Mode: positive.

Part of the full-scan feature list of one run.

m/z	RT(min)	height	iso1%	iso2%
211.429	3.08	7.1e0	-	-
114.968	3.09	2.9e1	-	-
119.958	3.09	1.7e1	-	-
103.963	3.09	1.3e1	-	-
378.841	3.09	1.1e1	-	-
146.958	3.11	1.0e1	-	-
324.096	3.13	1.8e1	-	-
111.019	3.13	1.6e1	-	-
116.968	3.13	1.5e1	-	-
124.958	3.13	1.1e1	-	-
342.097	3.15	2.1e1	-	-
145.048	3.16	2.8e1	-	-
158.007	3.16	1.4e1	-	-
223.988	3.16	1.3e1	-	-
137.060	3.18	2.9e1	-	-
182.965	3.18	2.5e1	-	-
297.078	3.18	2.2e1	-	-
385.022	3.20	2.6e1	-	-
419.040	3.21	1.2e1	-	-
146.062	3.23	1.2e1	-	-
422.137	3.25	5.0e1	-	-
133.974	3.25	4.3e1	-	-
100.959	3.25	1.9e1	-	-
147.950	3.25	1.5e1	-	-
130.058	3.25	1.4e1	-	-
502.144	3.25	1.0e1	-	-
140.068	3.25	8.1e0	-	-
128.949	3.28	2.3e1	-	-
380.836	3.28	1.6e1	-	-
135.969	3.30	1.8e1	-	-
155.971	3.30	1.0e1	-	-
140.995	3.32	4.2e1	-	-
154.966	3.32	4.0e1	-	-
137.964	3.32	3.8e1	-	-
187.927	3.32	1.9e1	-	-
103.963	3.32	9.1e0	-	-
109.513	3.32	7.1e0	-	-
449.066	3.42	5.9e1	-	-
368.100	3.42	5.5e1	-	-
145.049	3.42	2.9e1	-	-
851.125	3.43	4.3e1	-	-
556.231	3.43	1.6e1	-	-
127.040	3.45	2.6e1	-	-
236.943	3.47	1.4e1	-	-
153.126	3.49	1.7e1	-	-
120.043	3.50	5.5e1	-	-
126.968	3.52	1.2e1	-	-
185.985	3.54	2.1e1	-	-
457.109	3.55	4.4e1	-	-
119.959	3.55	1.9e1	-	-
337.140	3.55	1.6e1	-	-
304.851	3.55	8.0e0	-	-
182.961	3.57	3.0e1	-	-
456.145	3.57	2.1e1	-	-
384.841	3.57	1.5e1	-	-
102.093	3.57	6.1e0	-	-
140.993	3.59	4.8e1	-	-
111.018	3.59	2.8e1	-	-
177.054	3.59	1.4e1	-	-
108.961	3.61	2.0e1	-	-
117.930	3.61	1.5e1	-	-
281.051	3.62	1.8e1	-	-
385.843	3.62	1.2e1	-	-
178.989	3.64	1.9e1	-	-
109.967	3.64	1.2e1	-	-
103.963	3.64	9.0e0	-	-
831.322	3.66	1.4e1	-	-
155.969	3.66	9.1e0	-	-
125.965	3.67	3.2e1	-	-
630.111	3.67	3.1e1	-	-
128.953	3.67	2.9e1	-	-
155.007	3.67	1.8e1	-	-
383.844	3.67	1.3e1	-	-
128.031	3.67	8.5e0	-	-
648.124	3.69	5.0e1	-	-
133.976	3.71	3.6e1	-	-
129.054	3.74	5.7e1	-	-
179.069	3.74	1.3e1	-	-
801.146	3.76	5.9e1	-	-
851.102	3.76	3.4e1	-	-
533.051	3.76	2.8e1	-	-
516.181	3.79	4.1e1	-	-
140.954	3.81	4.6e1	-	-
161.061	3.81	3.3e1	-	-
133.973	3.83	3.2e1	-	-
135.968	3.83	1.7e1	-	-
140.994	3.84	5.6e1	-	-
111.018	3.86	4.8e1	-	-
108.959	3.86	2.0e1	-	-
100.960	3.86	2.0e1	-	-
484.133	3.88	4.2e1	-	-
307.090	3.88	3.4e1	-	-
145.049	3.88	3.2e1	-	-
130.065	3.89	4.7e1	-	-
449.109	3.89	3.2e1	-	-
486.158	3.89	2.6e1	-	-
142.962	3.89	2.0e1	-	-
101.965	3.91	5.1e1	-	-
340.097	3.91	4.8e1	-	-
130.967	3.91	3.7e1	-	-
